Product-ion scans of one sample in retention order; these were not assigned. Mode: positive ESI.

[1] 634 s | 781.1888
S (>20%): 781.1882. M (5-20%): 355.0695,356.0720. W (<5%): 149.0486,167.0562,197.0816,207.0318,209.0764,223.0643,224.0658,225.0437,227.0386,251.1316,268.9782,281.0535,283.0471,285.0127,286.0115,287.0100,297.0860,299.0659,300.0634,301.0635,342.0232,343.0058,345.1495,357.0723,358.0701,359.0312,360.0260,361.0207,371.1031,372.0976,373.0953,429.0889,431.0885.

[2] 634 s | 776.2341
S (>20%): 223.0652,299.0605,341.0179,355.0715,356.0693,359.0291,371.1026,429.0877. M (5-20%): 73.0480,149.0463,197.0797,209.0810,224.0618,225.0439,239.0990,267.0047,271.1181,281.0510,283.0519,285.0142,286.0100,297.0828,300.0639,301.0633,342.0298,357.0704,358.0657,360.0310,361.0261,372.0979,373.0983,415.0354,430.0864,431.0807,445.1243. W (<5%): 505.1092.

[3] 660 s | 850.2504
S (>20%): 223.0640,299.0621,355.0701,356.0717,357.0690,359.0297,371.1022,429.0886. M (5-20%): 73.0462,221.0839,224.0660,225.0441,266.9991,281.0518,285.0091,297.0835,300.0632,301.0589,341.0177,360.0285,361.0291,372.0992,373.0958,430.0873,445.1216. W (<5%): 149.0452,167.0551,268.9799,282.0540,286.0107,343.0133,358.0663,415.0397,431.0882,446.1227,447.1207.

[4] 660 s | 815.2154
S (>20%): 149.0450,221.0839,239.0951,281.0497,299.0625,355.0708,356.0704,357.0678,359.0284. M (5-20%): 73.0476,147.0643,167.0545,209.0763,222.0845,223.0873,225.0429,240.0981,241.0915,266.9992,282.0505,285.0100,286.0068,300.0647,301.0629,326.9665,341.0202,344.9755,358.0747,360.0281,400.9883,401.9886,402.9848,415.0345,416.0296,418.9949,429.0855.

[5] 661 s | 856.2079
S (>20%): 355.0716,356.0713,856.2086. M (5-20%): 223.0587,224.0624,285.0109,286.0106,299.0638,300.0657,301.0593,341.0183,342.0159,357.0677,358.0698,359.0638,361.0297,372.1031,373.0991,430.0879,431.0895,447.1159. W (<5%): 197.0695,225.0474,226.0625,267.0011,281.0523,283.0487,284.0500,298.0771,357.1511,359.0392,362.0276.

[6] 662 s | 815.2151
S (>20%): 221.0848,225.0447,239.0953,281.0512,299.0644,300.0631,355.0700,356.0726,415.0371. M (5-20%): 123.0402,147.0626,149.0441,167.0579,207.0320,223.0856,240.0966,267.0026,267.1270,282.0532,285.0127,286.0107,301.0597,303.0168,340.9832,341.0184,342.0208,344.9884,357.0710,358.0722,359.0269,361.0246,363.1792,373.0854,400.9915,416.0486,418.9937.

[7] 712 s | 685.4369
S (>20%): 685.4365.

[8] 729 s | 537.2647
S (>20%): 281.2964,282.2800. M (5-20%): 123.0415,137.0558,153.0935,163.0725,177.0902,181.0823,193.0825,195.0997,197.0766,205.0871,207.0989,209.0795,223.0971,237.1087,251.1260,263.1244,279.1596,283.2801,291.1174,291.1589,293.1398,299.3082,300.3047,307.1565,309.1273,309.1637,313.1256,322.1695,351.1803,426.8004,534.3685,535.2712,535.3225,537.2609.

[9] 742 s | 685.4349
S (>20%): 685.4326. M (5-20%): 80.9485,123.0412,177.0905,179.0688,181.0830,197.0777,209.0773,237.1064,249.1118,305.0969,311.1474,341.1573,381.1906,683.3615,683.4360,683.4828,683.6372. W (<5%): 137.0572,162.9950,190.9020,193.0868,267.1205,301.1383,309.1305,425.2150,470.9868.

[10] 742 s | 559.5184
S (>20%): 559.5170. M (5-20%): 123.0421,181.0833,195.1001,209.0817,223.0954. W (<5%): 137.0538,177.0888,197.0794,211.0974,219.0988,235.1271,237.1146,251.1258,255.1199,267.1214,269.1279,271.1163,295.1518,357.1547,358.1514,391.2058,421.2314,431.1901,483.2540,557.2975,557.4125.

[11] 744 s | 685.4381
S (>20%): 685.4335. M (5-20%): 123.0408,137.0573,181.0873,195.0995,197.0783,209.0789,235.1295,237.1123,253.1382,269.1291,295.1131,295.1506,313.1678,325.1597,341.1580,369.1919,381.1916,439.2298,683.3093,683.4221,683.6291. W (<5%): 251.1241.

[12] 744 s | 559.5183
S (>20%): 559.5167. M (5-20%): 123.0412,137.0556,158.9627,181.0801,195.1014,197.0782,209.0757,255.1209,267.1195,557.4283. W (<5%): 115.9650,121.0616,132.9896,179.0666,193.1267,211.0975,239.1244,253.1026,253.1420,295.1495,321.1532,483.2581,557.3658,557.4750,557.5071.

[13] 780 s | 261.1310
S (>20%): 261.1312. W (<5%): 90.9768,206.1183,240.8825.

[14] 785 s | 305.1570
S (>20%): 305.1562. M (5-20%): 80.9479,249.1102,303.1442. W (<5%): 91.0502.

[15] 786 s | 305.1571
S (>20%): 303.1439,305.1558. M (5-20%): 80.9481,107.9677,167.9909.

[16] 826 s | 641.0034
S (>20%): 540.0084,602.0247.

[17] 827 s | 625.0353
S (>20%): 622.0288. M (5-20%): 540.0059,623.0319. W (<5%): 331.9548,393.9708,413.9773,415.9722,455.9884,475.9942,477.9900,541.0084,558.0172.

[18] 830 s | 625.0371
S (>20%): 622.0287. M (5-20%): 540.0060,623.0314. W (<5%): 331.9537,393.9713,413.9772,415.9729,455.9875,475.9944,477.9892,541.0079,558.0173.

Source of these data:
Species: Homo sapiens
Acquired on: maXis
Preparation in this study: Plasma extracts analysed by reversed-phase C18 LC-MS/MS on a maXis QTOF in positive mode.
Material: blood plasma
Method: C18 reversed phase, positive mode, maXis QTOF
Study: ONR - Human-Plasma - QTOF
